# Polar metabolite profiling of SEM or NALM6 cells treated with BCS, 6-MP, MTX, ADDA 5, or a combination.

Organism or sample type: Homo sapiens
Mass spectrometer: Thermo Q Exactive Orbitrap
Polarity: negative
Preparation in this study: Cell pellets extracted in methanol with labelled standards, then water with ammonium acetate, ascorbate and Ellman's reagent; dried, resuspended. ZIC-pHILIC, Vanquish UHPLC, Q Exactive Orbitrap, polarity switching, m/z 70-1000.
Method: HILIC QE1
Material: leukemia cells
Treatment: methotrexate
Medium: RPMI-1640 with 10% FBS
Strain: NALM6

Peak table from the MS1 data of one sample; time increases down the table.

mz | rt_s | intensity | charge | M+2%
194.906 | 858 | 7.9e5 | - | -
154.948 | 858 | 3.9e5 | - | -
335.017 | 859 | 2.3e6 | - | -
229.977 | 859 | 1.6e6 | - | -
293.176 | 859 | 5.4e5 | - | -
75.009 | 861 | 6.4e5 | - | -
115.004 | 866 | 1.3e6 | - | -
103.004 | 866 | 9.1e5 | - | -
76.988 | 866 | 6.3e5 | - | -
174.017 | 866 | 6.1e5 | - | -
106.996 | 868 | 1.2e6 | 1 | -
173.104 | 868 | 9.1e5 | 1 | -
168.984 | 868 | 4.4e5 | - | -
213.982 | 869 | 4.8e6 | - | -
175.025 | 869 | 4.5e6 | 1 | -
170.010 | 869 | 3.3e6 | - | -
138.020 | 869 | 2.4e6 | - | -
185.987 | 869 | 2.1e6 | - | -
116.929 | 869 | 1.6e6 | - | -
194.906 | 869 | 1.4e6 | - | -
172.958 | 869 | 1.3e6 | - | -
123.999 | 869 | 8.7e5 | 1 | -
165.041 | 869 | 6.5e5 | - | -
154.948 | 869 | 5.7e5 | - | -
123.009 | 869 | 5.4e5 | - | -
167.005 | 869 | 4.7e5 | - | -
127.999 | 869 | 4.6e5 | - | -
335.017 | 871 | 3.4e6 | 1 | 9
229.977 | 871 | 3.4e6 | 1 | 4
129.019 | 871 | 3.2e6 | 1 | -
145.014 | 871 | 3.1e6 | 1 | -
306.986 | 871 | 3.1e6 | 1 | 8
191.020 | 871 | 1.1e6 | - | -
251.016 | 871 | 1.0e6 | 1 | -
161.009 | 871 | 5.6e5 | - | -
410.961 | 871 | 5.5e5 | - | -
254.016 | 871 | 5.0e5 | - | -
382.965 | 871 | 4.3e5 | - | -
546.977 | 871 | 4.1e5 | 1 | -
147.030 | 873 | 3.3e6 | 1 | -
105.019 | 873 | 2.2e6 | 1 | -
88.988 | 873 | 2.1e6 | - | -
80.965 | 873 | 1.3e6 | - | -
88.004 | 873 | 9.3e5 | - | -
89.025 | 873 | 9.1e5 | - | -
111.009 | 873 | 9.0e5 | - | -
99.009 | 873 | 8.9e5 | - | -
101.025 | 873 | 8.4e5 | - | -
117.019 | 873 | 8.1e5 | - | -
87.009 | 873 | 7.8e5 | - | -
75.009 | 873 | 7.1e5 | - | -
96.970 | 873 | 6.1e5 | - | -
76.970 | 873 | 5.4e5 | - | -
163.025 | 873 | 4.7e5 | - | -
74.025 | 873 | 4.6e5 | - | -
83.025 | 873 | 4.5e5 | - | -
95.980 | 873 | 4.3e5 | - | -
98.025 | 873 | 4.0e5 | - | -
86.025 | 873 | 4.0e5 | - | -
85.004 | 873 | 4.0e5 | - | -
335.017 | 879 | 2.5e6 | - | -
229.977 | 879 | 2.2e6 | 1 | -
410.961 | 879 | 7.5e5 | 1 | -
257.982 | 879 | 7.1e5 | 1 | -
166.015 | 879 | 6.0e5 | 1 | -
128.035 | 884 | 5.9e6 | - | -
182.010 | 884 | 3.0e6 | - | -
306.986 | 884 | 2.6e6 | 1 | 9
170.010 | 884 | 2.6e6 | 1 | -
335.017 | 884 | 2.5e6 | - | -
138.020 | 884 | 2.2e6 | 1 | -
123.999 | 884 | 8.2e5 | - | -
199.983 | 884 | 7.2e5 | 1 | 16
137.036 | 884 | 6.4e5 | - | -
197.003 | 884 | 4.8e5 | - | -
152.989 | 884 | 4.1e5 | - | -
179.056 | 884 | 4.1e5 | - | -
322.981 | 884 | 4.0e5 | - | -
100.986 | 887 | 4.0e5 | - | -
410.961 | 894 | 5.1e6 | 1 | 8
170.010 | 894 | 4.1e6 | 1 | -
381.970 | 894 | 3.4e6 | 1 | 7
335.017 | 894 | 3.4e6 | 1 | 9
306.986 | 894 | 3.2e6 | 1 | 9
229.977 | 894 | 1.7e6 | 1 | 5
390.032 | 894 | 1.7e6 | 1 | 3
194.906 | 894 | 1.5e6 | - | -
199.008 | 894 | 1.3e6 | - | -
185.987 | 894 | 1.3e6 | - | -
251.016 | 894 | 1.1e6 | 1 | -
123.999 | 894 | 9.7e5 | - | -
191.020 | 894 | 9.7e5 | - | -
293.176 | 894 | 7.0e5 | 1 | -
257.982 | 894 | 6.3e5 | 1 | -
76.970 | 894 | 5.7e5 | - | -
254.016 | 894 | 4.1e5 | - | -
95.980 | 894 | 4.0e5 | - | -
103.004 | 897 | 6.3e5 | - | -
381.970 | 900 | 1.9e6 | 1 | -
390.032 | 900 | 1.5e6 | 1 | -
